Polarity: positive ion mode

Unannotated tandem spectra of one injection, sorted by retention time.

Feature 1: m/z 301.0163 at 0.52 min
(81.0397 53)
(100.0844 51)
(101.0589 54)
(102.0952 51)
(143.9760 46)
(151.0795 49)
(157.0783 90)
(185.0831 290)
(186.0877 408)
(199.0572 48)
(204.0354 87)
(210.1646 53)
(219.0428 54)
(221.0306 68)
(221.0596 999)
(222.0571 105)
(223.0557 114)
(227.1385 59)
(283.0808 54)
(284.1124 48)
(299.1387 116)
(301.0121 272)

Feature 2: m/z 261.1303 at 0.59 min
(85.0284 103)
(86.0970 91)
(118.0870 67)
(129.0613 91)
(143.0794 67)
(151.0808 85)
(153.0830 85)
(159.0686 97)
(163.0605 79)
(169.0354 70)
(186.9767 76)
(189.0067 76)
(193.1514 79)
(215.0638 131)
(229.0168 76)
(231.1343 94)
(235.1296 70)
(238.0954 79)
(243.0889 64)
(244.0659 61)
(245.0264 85)
(261.1306 999)

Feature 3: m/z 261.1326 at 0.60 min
(98.9820 77)
(99.0783 91)
(106.0459 63)
(109.0334 66)
(128.9897 74)
(165.0044 94)
(166.2093 107)
(167.0735 72)
(167.1044 63)
(175.0220 72)
(178.0216 69)
(183.0630 88)
(187.0305 63)
(195.0623 66)
(205.0258 63)
(209.0672 66)
(212.0562 96)
(213.9688 72)
(241.0232 83)
(242.1097 80)
(259.0549 74)
(261.1312 999)

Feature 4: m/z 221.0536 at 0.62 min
(99.0431 461)
(121.0641 188)
(132.0823 230)
(134.0095 188)
(135.0773 359)
(136.0517 171)
(136.9354 179)
(139.1042 256)
(143.0711 171)
(155.1089 171)
(157.1246 171)
(163.1194 282)
(176.1189 179)
(184.1113 230)
(185.0828 726)
(186.0864 999)
(187.1008 444)
(191.0034 239)
(207.0064 196)

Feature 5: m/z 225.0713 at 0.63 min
(99.0433 227)
(102.9714 166)
(114.0573 174)
(122.0974 189)
(128.0777 204)
(132.0805 212)
(139.1303 197)
(163.0625 189)
(167.0376 174)
(167.0712 310)
(179.0293 257)
(181.1569 250)
(182.0500 204)
(182.0834 151)
(191.0329 197)
(194.0892 174)
(206.0869 288)
(207.0619 447)
(207.0820 447)
(209.0445 341)
(218.9548 197)
(225.0749 999)

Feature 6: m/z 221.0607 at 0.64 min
(97.9912 38)
(99.0409 40)
(110.0725 25)
(139.0803 30)
(143.0697 38)
(161.0782 24)
(161.0981 35)
(164.0791 35)
(167.1103 38)
(170.0696 38)
(179.0382 38)
(184.0479 49)
(185.0787 119)
(185.1069 25)
(186.0853 189)
(187.0865 33)
(189.0436 40)
(191.0370 28)
(193.1245 40)
(212.0408 50)
(215.0363 35)
(221.0596 999)

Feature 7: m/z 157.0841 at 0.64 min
(97.0248 55)
(97.0655 162)
(98.0693 46)
(98.9862 57)
(106.9905 137)
(111.0809 57)
(113.0585 87)
(114.0566 64)
(116.0141 57)
(136.0590 64)
(138.0266 73)
(139.0752 107)
(141.0529 52)
(141.0911 55)
(157.0840 999)

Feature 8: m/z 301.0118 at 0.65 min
(102.0873 37)
(118.0507 24)
(123.1126 26)
(157.0827 38)
(167.0633 33)
(170.0751 48)
(180.0251 28)
(185.0828 276)
(186.0578 26)
(186.0908 363)
(187.0922 39)
(187.1350 30)
(199.0937 27)
(204.0312 86)
(219.0403 33)
(221.0606 999)
(222.0620 169)
(223.0643 87)
(224.0587 33)
(249.0318 27)
(299.1455 61)
(301.0132 192)

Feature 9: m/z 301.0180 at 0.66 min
(102.0916 92)
(107.0794 42)
(155.0655 30)
(157.0770 47)
(159.0833 35)
(168.0533 36)
(170.0728 40)
(184.0677 43)
(185.0797 204)
(186.0907 549)
(187.0912 105)
(204.0323 80)
(219.0422 95)
(221.0588 999)
(222.0608 78)
(223.0575 168)
(231.0173 38)
(247.0688 31)
(249.1183 35)
(267.1877 37)
(299.0862 45)
(301.0193 128)

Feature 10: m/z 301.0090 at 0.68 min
(83.0504 60)
(95.0907 63)
(102.0905 91)
(111.0468 54)
(169.0676 70)
(170.0701 103)
(184.0833 56)
(184.1177 65)
(185.0837 377)
(186.0896 627)
(187.0936 149)
(191.0711 54)
(203.0517 70)
(204.0314 116)
(205.0327 124)
(205.0951 60)
(219.0396 75)
(221.0588 999)
(222.0630 116)
(223.0581 152)
(224.0852 67)
(235.0750 77)

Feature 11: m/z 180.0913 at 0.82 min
(79.0525 84)
(97.1013 107)
(113.0584 103)
(117.9458 73)
(118.0456 209)
(124.0139 77)
(125.0890 125)
(127.0515 81)
(133.0278 99)
(135.0567 136)
(138.0574 73)
(143.1062 257)
(144.0581 73)
(151.0384 107)
(152.0649 143)
(155.0363 77)
(171.0860 999)
(171.1644 121)
(173.9921 95)
(174.0518 88)
(177.0426 99)
(180.0910 933)

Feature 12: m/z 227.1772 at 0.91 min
(114.0516 49)
(114.0915 999)
(115.0959 79)
(116.0681 89)
(127.0736 59)
(127.0938 42)
(141.0943 121)
(147.9988 47)
(163.9410 47)
(165.1298 49)
(167.0755 49)
(181.1045 62)
(181.9497 54)
(187.0292 64)
(191.1405 92)
(194.0493 82)
(210.0543 52)
(220.1031 82)

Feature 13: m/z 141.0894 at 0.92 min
(84.9594 101)
(95.0819 82)
(97.0649 999)
(97.9706 55)
(98.0686 79)
(107.0845 208)
(115.9925 79)
(117.0404 92)
(117.9466 86)
(118.0455 266)
(122.0240 52)
(125.0928 177)
(125.1374 49)
(126.0453 92)
(127.0524 73)
(139.0612 189)

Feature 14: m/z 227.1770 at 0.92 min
(112.0863 44)
(114.0512 50)
(114.0911 999)
(115.0950 86)
(116.0716 58)
(136.9342 40)
(139.0741 44)
(144.1017 44)
(163.0825 42)
(165.0530 44)
(166.1020 70)
(170.0775 98)
(176.0994 40)
(188.0886 68)
(203.0246 34)
(208.1049 36)
(209.0802 32)
(209.1150 54)

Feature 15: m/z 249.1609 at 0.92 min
(82.0668 82)
(114.0287 70)
(114.0934 49)
(115.0948 88)
(136.0752 999)
(137.0755 268)
(138.1480 52)
(142.9430 70)
(149.0497 64)
(154.0479 67)
(167.1074 70)
(186.1138 79)
(187.0833 73)
(187.1124 58)
(231.1187 76)

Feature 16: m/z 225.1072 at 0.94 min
(81.0577 169)
(99.0378 285)
(100.1151 250)
(109.0638 152)
(114.0911 999)
(120.0422 259)
(136.0646 268)
(143.1064 205)
(180.1047 214)
(184.9745 232)
(194.0495 241)
(199.0510 143)
(200.0793 143)
(206.0840 187)
(209.1531 178)
(223.1332 178)

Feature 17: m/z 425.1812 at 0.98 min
(137.0593 86)
(139.0376 89)
(152.0518 102)
(154.0401 80)
(166.0907 96)
(181.0754 99)
(183.1001 121)
(216.0537 115)
(223.0989 83)
(225.1082 236)
(226.1148 77)
(235.0797 67)
(256.0926 137)
(266.0732 67)
(267.1242 156)
(267.1553 86)
(269.0866 89)
(291.0908 99)
(297.0280 83)
(389.1782 80)
(391.2543 73)
(425.1796 999)

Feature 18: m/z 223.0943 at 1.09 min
(109.0266 63)
(133.0690 55)
(139.0654 48)
(144.0982 61)
(146.9948 85)
(151.0453 53)
(151.1242 79)
(196.1357 58)
(199.0226 53)
(199.0640 74)
(205.1109 61)
(207.0297 42)
(210.0830 53)
(218.0247 58)
(223.0924 999)

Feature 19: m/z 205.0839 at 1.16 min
(107.0720 64)
(123.0812 151)
(141.0934 61)
(143.0874 58)
(147.0435 73)
(150.0359 75)
(151.0784 119)
(151.0943 107)
(157.0535 90)
(160.9290 46)
(161.0641 78)
(169.0885 264)
(177.0668 78)
(183.0327 99)
(187.0936 157)
(188.0498 70)
(205.0813 999)

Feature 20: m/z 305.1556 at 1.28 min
(86.0990 122)
(145.0402 77)
(145.0978 67)
(148.0636 96)
(155.1005 119)
(161.0928 61)
(165.0361 55)
(167.0630 96)
(170.9979 77)
(180.1008 87)
(187.0603 67)
(190.0546 58)
(190.9786 64)
(202.1170 84)
(205.0413 61)
(210.1092 51)
(223.0561 74)
(233.0805 100)
(235.0560 100)
(259.0703 67)
(303.0915 58)
(305.1538 999)

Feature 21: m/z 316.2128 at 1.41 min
(89.0595 111)
(114.0886 91)
(116.0711 153)
(118.0752 108)
(121.0721 153)
(123.1176 75)
(137.0362 85)
(149.0624 144)
(159.0768 104)
(172.9477 104)
(176.0934 176)
(177.0910 88)
(216.1223 196)
(232.0663 98)
(239.1378 88)
(241.1324 104)
(247.0757 82)
(281.1667 95)
(289.0980 85)
(293.1309 91)
(299.2466 95)
(316.2094 999)

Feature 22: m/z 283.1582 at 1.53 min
(87.0392 324)
(89.0606 999)
(110.9754 378)
(120.0830 540)
(133.0839 891)
(134.0885 837)
(137.0616 378)
(161.0636 445)
(165.0096 378)
(165.0692 351)
(185.0808 310)
(191.0819 351)
(195.1190 581)
(201.0824 500)
(223.0901 297)
(231.0266 283)
(242.0265 459)
(253.0715 337)
(260.0607 283)
(265.1407 715)
(267.0994 283)
(275.1318 527)

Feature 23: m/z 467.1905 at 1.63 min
(87.0273 60)
(157.0667 53)
(172.0975 56)
(181.0497 72)
(195.1030 47)
(253.1118 42)
(255.0964 63)
(265.1023 63)
(267.0790 46)
(267.1569 58)
(269.1004 53)
(269.1708 44)
(273.1158 44)
(292.0547 44)
(321.0893 49)
(331.0518 44)
(337.0624 63)
(356.8702 77)
(428.1853 63)
(451.0724 53)
(453.1945 53)
(467.1866 999)

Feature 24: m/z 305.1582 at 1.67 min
(81.0337 8)
(107.0687 8)
(122.0333 8)
(122.0727 11)
(125.0595 8)
(137.0598 128)
(138.0647 25)
(139.0582 7)
(143.0417 7)
(169.0551 7)
(196.0379 11)
(205.0901 8)
(215.1052 9)
(235.9853 8)
(242.0774 8)
(245.0851 11)
(269.1044 8)
(271.0752 7)
(286.0884 9)
(289.1234 7)
(303.0627 10)
(305.1567 999)

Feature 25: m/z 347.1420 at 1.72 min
(98.0566 42)
(109.0645 29)
(115.0738 29)
(117.0680 31)
(122.0377 29)
(125.0549 75)
(139.0416 36)
(153.0544 251)
(154.0626 63)
(164.9468 36)
(165.0114 35)
(170.0499 30)
(181.0948 29)
(185.0826 999)
(186.0838 160)
(195.0662 43)
(200.1080 36)
(223.1382 29)
(265.0470 34)
(265.0877 42)
(328.1559 30)
(345.2162 36)

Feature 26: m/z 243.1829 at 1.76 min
(84.0751 89)
(85.0533 92)
(93.0698 80)
(100.0464 57)
(100.9697 57)
(102.0888 333)
(115.0067 95)
(118.0779 55)
(123.1248 80)
(127.0770 75)
(128.9840 57)
(165.0882 77)
(167.1078 98)
(171.0790 72)
(181.0180 57)
(184.1675 57)
(190.0383 83)
(202.1084 77)
(206.1303 72)
(224.0976 72)
(225.1635 72)
(243.1845 999)

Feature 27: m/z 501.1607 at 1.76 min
(123.0908 73)
(137.0599 229)
(150.0512 73)
(171.0553 127)
(186.0842 92)
(205.0473 86)
(209.0798 105)
(220.0853 111)
(229.0603 73)
(240.0842 99)
(269.1600 80)
(279.1059 83)
(294.3160 102)
(304.1145 76)
(317.1340 99)
(349.0718 80)
(379.2442 105)
(385.1153 76)
(399.0544 111)
(427.1400 89)
(455.1095 76)
(501.1578 999)

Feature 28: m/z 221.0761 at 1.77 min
(84.9496 57)
(99.0475 83)
(123.1153 80)
(148.0349 80)
(155.1049 89)
(166.0290 80)
(167.1015 64)
(189.0312 115)
(190.0577 54)
(192.9998 80)
(201.0743 89)
(205.0842 57)
(209.0544 73)
(221.0796 999)

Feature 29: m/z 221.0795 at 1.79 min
(99.0409 83)
(112.0956 61)
(123.1279 74)
(134.0717 58)
(136.1168 61)
(137.0585 93)
(152.9518 80)
(153.0000 61)
(159.0781 51)
(165.0957 122)
(167.1030 61)
(174.0171 80)
(185.0838 74)
(204.1250 74)
(204.1591 112)
(211.0539 86)
(215.0800 90)
(221.0791 999)

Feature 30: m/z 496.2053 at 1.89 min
(85.0267 179)
(87.0458 141)
(121.1048 105)
(125.0644 144)
(153.0520 442)
(154.0613 129)
(185.0827 999)
(186.0819 108)
(193.0540 152)
(195.0721 135)
(197.0855 164)
(209.0842 202)
(219.0928 103)
(227.0940 284)
(228.0992 120)
(232.0911 97)
(259.0643 272)
(265.0028 100)
(281.0976 217)
(293.1045 111)
(403.0906 146)
(494.1644 182)

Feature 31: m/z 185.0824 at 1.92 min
(95.0866 43)
(107.0895 41)
(111.0414 70)
(123.0838 122)
(125.0232 36)
(125.0594 256)
(139.0337 53)
(141.0950 45)
(144.0396 40)
(146.0406 58)
(153.0525 297)
(154.0592 152)
(155.0334 117)
(156.0177 60)
(156.0377 45)
(158.9935 56)
(160.9939 47)
(167.0988 49)
(170.0536 71)
(176.0358 51)
(185.0819 999)

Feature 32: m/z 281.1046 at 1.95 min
(153.0536 190)
(161.0156 130)
(183.0679 101)
(185.0808 469)
(191.0796 98)
(202.0589 128)
(209.0815 141)
(211.0580 143)
(219.0685 105)
(220.0696 94)
(223.0544 246)
(232.0613 188)
(235.0595 150)
(244.0647 94)
(251.0908 107)
(259.0653 639)
(260.0590 116)
(263.0893 152)
(264.0938 137)
(268.0694 999)
(269.0732 96)
(277.0758 428)

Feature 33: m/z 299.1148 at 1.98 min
(77.0350 95)
(158.9980 195)
(169.0505 116)
(178.0595 116)
(179.0397 131)
(180.0366 134)
(183.0760 119)
(184.0779 140)
(185.0824 116)
(205.0847 95)
(221.0427 95)
(223.0987 125)
(235.0988 98)
(241.0662 128)
(241.1275 95)
(259.0672 110)
(268.0731 999)
(277.0821 266)
(281.0999 104)
(297.1279 131)
(297.1659 137)
(297.1884 98)

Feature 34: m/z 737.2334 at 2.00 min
(124.9954 58)
(153.0537 54)
(185.0127 43)
(185.0816 275)
(196.0627 43)
(268.0667 51)
(286.0332 45)
(295.0656 40)
(315.0891 43)
(340.0953 51)
(351.1014 47)
(397.1481 48)
(403.0852 41)
(451.1072 43)
(498.1492 999)
(498.6519 714)
(499.1525 195)
(501.1605 105)
(502.1571 41)
(517.1216 197)
(518.1271 64)
(535.1327 88)

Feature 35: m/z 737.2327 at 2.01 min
(153.0603 42)
(164.0267 42)
(177.0027 51)
(185.0845 240)
(186.0792 46)
(209.0785 48)
(237.0238 52)
(268.0725 55)
(281.1002 44)
(285.0634 44)
(351.1017 51)
(385.0720 51)
(403.0828 47)
(432.1379 57)
(498.1498 999)
(498.6519 592)
(499.1531 154)
(499.6516 59)
(501.1518 116)
(502.1614 81)
(517.1296 108)
(535.1069 49)

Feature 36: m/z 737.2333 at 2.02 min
(115.0377 36)
(183.0858 37)
(185.0822 159)
(197.0818 45)
(221.0243 41)
(235.0944 35)
(268.1259 36)
(301.0616 65)
(317.1424 33)
(340.1087 40)
(351.0983 107)
(385.1105 33)
(427.0835 34)
(433.1057 36)
(445.1152 36)
(498.1485 999)
(499.1545 164)
(501.1593 104)
(517.1221 102)
(518.1294 71)
(704.4444 35)
(728.4293 33)

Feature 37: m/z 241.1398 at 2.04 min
(95.0458 837)
(99.0407 783)
(102.0967 432)
(109.0633 540)
(113.0626 675)
(123.0795 729)
(135.0850 702)
(137.0928 702)
(149.1031 945)
(159.0300 864)
(163.0443 756)
(165.1282 594)
(166.0967 675)
(167.1023 999)
(195.0149 918)
(205.0862 567)
(217.0175 432)
(222.0765 702)
(223.1436 972)
(225.1526 459)

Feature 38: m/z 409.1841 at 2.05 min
(85.0276 82)
(107.0838 73)
(156.0094 84)
(161.0623 93)
(173.0076 73)
(202.0625 84)
(209.0904 90)
(223.0930 73)
(225.1082 143)
(227.0370 84)
(251.1167 114)
(257.1133 108)
(260.0925 102)
(275.0362 84)
(315.0831 90)
(326.9367 73)
(331.1607 99)
(365.1435 253)
(371.2195 82)
(373.2205 73)
(399.1341 105)
(409.1844 999)

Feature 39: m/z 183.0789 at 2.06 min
(94.0626 65)
(100.9889 65)
(123.0423 59)
(123.0907 94)
(124.9896 111)
(126.0471 163)
(128.9852 91)
(135.0500 114)
(137.0591 81)
(139.0515 81)
(139.1641 133)
(141.0818 85)
(148.0572 98)
(153.0537 120)
(158.9796 75)
(159.9719 78)
(161.0623 88)
(163.0067 91)
(165.0928 101)
(167.1084 104)
(181.0351 59)
(183.0797 999)

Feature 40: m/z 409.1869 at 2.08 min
(116.0212 34)
(149.1013 35)
(209.0793 116)
(209.1100 33)
(210.0852 37)
(218.0845 60)
(218.1381 33)
(235.1052 42)
(239.1301 59)
(251.1232 56)
(263.0854 48)
(267.1239 47)
(278.1617 51)
(285.0383 48)
(285.1714 38)
(290.1137 39)
(327.1684 33)
(337.1460 41)
(365.1429 78)
(391.2011 76)
(407.1833 60)
(409.1873 999)

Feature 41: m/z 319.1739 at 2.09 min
(101.0607 89)
(109.0994 76)
(110.9855 76)
(129.0731 76)
(134.9742 57)
(143.1216 57)
(145.0687 57)
(155.0412 70)
(172.0252 95)
(181.0525 65)
(181.0911 111)
(182.0621 73)
(203.0091 68)
(219.0536 70)
(228.0453 73)
(230.1223 87)
(253.1004 79)
(279.0591 144)
(283.1525 68)
(284.1910 70)
(301.1132 70)
(319.1698 999)

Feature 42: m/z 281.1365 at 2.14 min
(99.0442 82)
(102.0922 59)
(105.0671 62)
(116.0651 102)
(131.0811 52)
(153.0217 64)
(159.0634 72)
(167.1084 59)
(192.0773 52)
(205.0438 77)
(207.0960 55)
(223.0926 52)
(240.0353 67)
(240.0830 52)
(253.0332 57)
(259.0249 102)
(261.0648 55)
(265.1354 64)
(268.0674 67)
(273.0772 89)
(279.1265 69)
(281.1385 999)

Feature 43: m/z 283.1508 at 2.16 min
(95.0859 59)
(99.0523 48)
(123.0753 44)
(123.1157 38)
(139.0798 36)
(145.1015 55)
(147.1208 55)
(157.0851 50)
(189.0874 83)
(195.0171 38)
(207.0961 44)
(207.1364 52)
(240.1376 63)
(249.1814 40)
(257.0720 44)
(263.1775 52)
(265.1268 67)
(265.1670 36)
(267.1602 38)
(279.0016 36)
(281.1385 79)
(283.1542 999)

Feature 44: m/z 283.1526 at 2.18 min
(99.0427 37)
(124.0769 22)
(127.0795 20)
(137.0599 19)
(142.1008 30)
(147.1010 19)
(155.1107 31)
(177.0049 34)
(180.0152 20)
(187.1272 27)
(199.0673 41)
(228.1201 21)
(247.1293 23)
(253.9774 32)
(255.1227 20)
(264.1105 38)
(265.1087 19)
(265.1410 122)
(267.0950 20)
(275.1304 23)
(281.1337 95)
(283.1515 999)

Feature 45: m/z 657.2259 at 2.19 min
(82.0755 28)
(97.0641 31)
(121.1021 30)
(141.0931 32)
(156.0127 503)
(157.0157 70)
(158.0088 49)
(191.1163 30)
(195.1248 32)
(207.1379 68)
(263.1638 57)
(271.0332 999)
(271.1710 56)
(272.0332 189)
(273.0231 76)
(409.1848 38)
(410.1875 30)
(482.3221 39)
(532.3810 32)
(571.5230 31)
(572.2641 31)
(634.0196 32)

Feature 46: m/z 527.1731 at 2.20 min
(117.0671 38)
(147.1278 38)
(159.0734 47)
(163.0797 58)
(173.1309 50)
(211.0945 38)
(220.0759 42)
(265.1377 42)
(269.1382 46)
(271.0354 117)
(281.1381 47)
(283.1102 55)
(283.1547 159)
(284.1600 43)
(321.1326 42)
(323.1550 45)
(383.1193 44)
(406.1833 41)
(447.4990 43)
(465.1550 46)
(467.1485 62)
(527.1772 999)

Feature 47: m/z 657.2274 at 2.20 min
(85.0664 40)
(95.0845 29)
(156.0117 551)
(157.0162 64)
(167.1152 37)
(207.1350 44)
(227.1484 29)
(271.0320 999)
(271.1215 29)
(272.0333 60)
(273.0320 152)
(274.1324 42)
(329.2054 44)
(385.2275 31)
(410.1866 40)
(435.2652 43)
(497.0669 31)
(533.2942 32)
(542.0032 29)
(620.0580 37)
(621.4131 33)
(644.2567 36)

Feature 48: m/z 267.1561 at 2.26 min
(107.0759 65)
(109.0507 53)
(110.0378 53)
(125.0593 43)
(127.0428 49)
(133.1046 43)
(137.0140 53)
(154.1307 59)
(156.0742 39)
(159.0672 51)
(178.0958 51)
(179.0698 39)
(189.0148 55)
(189.1434 67)
(209.1040 39)
(213.0973 79)
(220.1104 51)
(237.1144 73)
(249.1138 114)
(262.0564 53)
(264.7600 67)
(267.1595 999)

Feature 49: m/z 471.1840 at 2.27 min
(113.0077 35)
(135.0704 35)
(140.0459 46)
(155.0696 46)
(171.0509 44)
(173.1060 46)
(184.0700 42)
(203.0646 45)
(205.0577 42)
(205.0834 36)
(209.0788 39)
(210.0777 49)
(234.0870 71)
(257.0254 36)
(281.1384 58)
(283.1492 108)
(376.1099 35)
(415.1902 46)
(468.1765 64)
(469.1631 41)
(469.2364 39)
(471.1834 999)

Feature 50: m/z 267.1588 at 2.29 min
(99.0418 45)
(114.0892 69)
(115.0514 51)
(127.0756 75)
(142.0769 47)
(145.1078 45)
(157.0610 51)
(159.0875 52)
(165.0883 47)
(169.0800 54)
(173.0981 86)
(185.0817 45)
(189.0865 67)
(202.1306 49)
(203.1066 51)
(220.1348 71)
(231.1663 60)
(235.0988 47)
(249.1214 114)
(252.1479 56)
(265.1494 75)
(267.1568 999)

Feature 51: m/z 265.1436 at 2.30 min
(111.0460 52)
(112.0349 40)
(119.0837 44)
(133.1023 49)
(135.0742 41)
(145.0979 46)
(158.0835 45)
(159.0795 55)
(163.1156 45)
(173.0944 42)
(175.0395 63)
(187.1234 41)
(189.1230 58)
(193.0603 56)
(193.0837 90)
(211.1106 40)
(229.0767 51)
(229.1111 41)
(247.1349 44)
(252.0618 46)
(253.1055 41)
(265.1413 999)

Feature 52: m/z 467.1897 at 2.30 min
(85.0255 19)
(193.0652 26)
(197.0357 20)
(205.0809 23)
(217.1322 27)
(225.1130 48)
(227.0805 22)
(246.0921 31)
(252.1408 23)
(265.1120 21)
(267.1589 30)
(281.1360 28)
(283.1461 46)
(283.1797 19)
(287.1519 26)
(420.1780 19)
(449.1720 32)
(449.2050 25)
(452.2130 20)
(465.1954 35)
(465.2433 24)
(467.1895 999)

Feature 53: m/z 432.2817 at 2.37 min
(89.0596 171)
(133.0533 28)
(133.0854 288)
(177.1134 200)
(221.1389 65)
(223.1224 22)
(248.1300 34)
(250.0795 24)
(267.1585 24)
(285.1254 22)
(303.0930 26)
(327.1990 27)
(371.2199 34)
(390.6783 21)
(415.2510 999)
(416.2579 143)
(417.2608 35)
(432.2825 397)

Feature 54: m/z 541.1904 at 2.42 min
(151.0732 39)
(266.1543 44)
(267.1224 41)
(267.1540 82)
(283.1526 108)
(285.0199 129)
(286.0247 31)
(291.1212 41)
(297.1293 31)
(297.1794 57)
(299.1416 33)
(307.0007 31)
(308.1036 34)
(321.1088 30)
(374.1493 31)
(397.1456 71)
(479.1926 81)
(481.1627 71)
(521.1539 31)
(538.2061 40)
(539.1819 141)
(541.1890 999)

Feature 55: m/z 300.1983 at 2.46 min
(82.0892 72)
(84.0809 93)
(123.1189 392)
(124.1198 142)
(159.0652 105)
(167.1076 78)
(184.0081 173)
(184.1678 74)
(193.1385 807)
(194.1486 97)
(202.1053 200)
(205.0834 74)
(211.0953 124)
(216.1222 192)
(254.0733 95)
(255.0966 91)
(276.0932 72)
(281.0867 87)
(281.1358 128)
(284.1720 93)
(298.1696 126)
(300.1977 999)

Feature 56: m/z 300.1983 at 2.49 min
(81.0713 65)
(84.0825 107)
(99.0435 47)
(102.0887 175)
(105.0305 53)
(123.1155 320)
(137.0711 71)
(144.0642 47)
(145.0507 152)
(159.0623 119)
(193.1382 999)
(194.1402 54)
(200.0972 71)
(202.1111 130)
(206.1436 128)
(216.1236 65)
(221.1146 53)
(240.1079 53)
(253.0226 48)
(263.1493 65)
(271.1562 60)
(300.1979 818)

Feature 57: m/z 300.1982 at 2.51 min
(79.1003 72)
(81.0673 62)
(102.0910 227)
(123.1200 183)
(151.0789 62)
(159.0591 112)
(167.0667 116)
(176.0399 64)
(182.0305 64)
(193.1403 999)
(194.1478 104)
(202.1086 337)
(211.0859 62)
(215.0752 88)
(216.1262 199)
(231.0986 72)
(241.1097 80)
(254.1378 94)
(281.1391 76)
(281.1805 72)
(298.1666 64)
(300.1984 991)

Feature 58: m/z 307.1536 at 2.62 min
(133.0661 53)
(139.0690 45)
(145.0477 44)
(177.0860 40)
(187.0382 44)
(188.0838 48)
(191.0124 39)
(202.1106 59)
(207.1523 40)
(213.2034 47)
(215.0775 45)
(216.0650 44)
(223.1338 44)
(239.0636 39)
(240.2022 51)
(249.1629 51)
(269.1360 40)
(271.1588 68)
(285.0656 50)
(289.1548 42)
(305.1458 112)
(307.1515 999)

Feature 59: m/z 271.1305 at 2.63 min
(97.0655 119)
(102.0943 77)
(107.0864 96)
(125.0972 84)
(133.0990 87)
(135.1187 103)
(165.0730 96)
(169.1129 90)
(183.0795 116)
(195.1641 90)
(199.0943 96)
(202.1155 80)
(205.0909 80)
(207.0513 154)
(227.1081 80)
(228.1103 84)
(235.0959 193)
(240.1202 93)
(249.1173 193)
(255.1868 87)
(260.0880 138)
(271.1324 999)

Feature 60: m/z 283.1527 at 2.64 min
(100.0456 116)
(123.0405 693)
(124.0443 167)
(147.0801 94)
(156.0113 203)
(165.0239 73)
(167.0649 107)
(175.0667 68)
(193.0692 68)
(199.0711 68)
(202.1097 113)
(204.0947 101)
(207.0979 77)
(225.1093 261)
(226.1183 88)
(238.0547 71)
(251.1223 145)
(252.1659 75)
(263.1593 71)
(265.1464 96)
(267.1672 205)
(283.1494 999)

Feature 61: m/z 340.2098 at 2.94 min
(80.0558 293)
(87.0452 272)
(89.0600 999)
(102.0683 379)
(107.0740 154)
(124.0802 297)
(125.0892 77)
(133.0867 874)
(146.0948 61)
(155.0988 361)
(177.1102 595)
(179.0701 66)
(189.0486 84)
(199.1304 129)
(221.1353 77)
(223.1356 61)
(267.0649 70)
(283.1764 100)
(305.1628 73)
(307.1147 70)
(311.0970 73)
(319.0624 100)

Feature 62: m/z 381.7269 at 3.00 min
(89.0593 484)
(123.0899 236)
(133.0827 458)
(144.0784 445)
(161.1344 170)
(166.0918 340)
(177.1115 454)
(188.1020 685)
(196.0836 201)
(210.1181 297)
(221.1378 236)
(225.0636 218)
(232.1284 598)
(233.0746 449)
(248.1395 188)
(338.1754 249)
(363.1723 223)
(373.2126 999)
(373.7083 454)
(379.1778 288)
(379.2080 201)
(380.1783 218)

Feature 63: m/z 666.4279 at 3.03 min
(167.0674 308)
(177.0483 270)
(181.0454 661)
(186.0667 330)
(266.1578 330)
(274.1008 360)
(283.1749 285)
(307.1547 308)
(313.1413 406)
(325.1826 293)
(351.1864 308)
(352.1897 270)
(352.2127 330)
(365.1855 270)
(367.1989 541)
(367.2390 285)
(376.1569 300)
(381.1654 330)
(405.1850 330)
(421.1798 285)
(664.3569 586)
(666.4346 999)
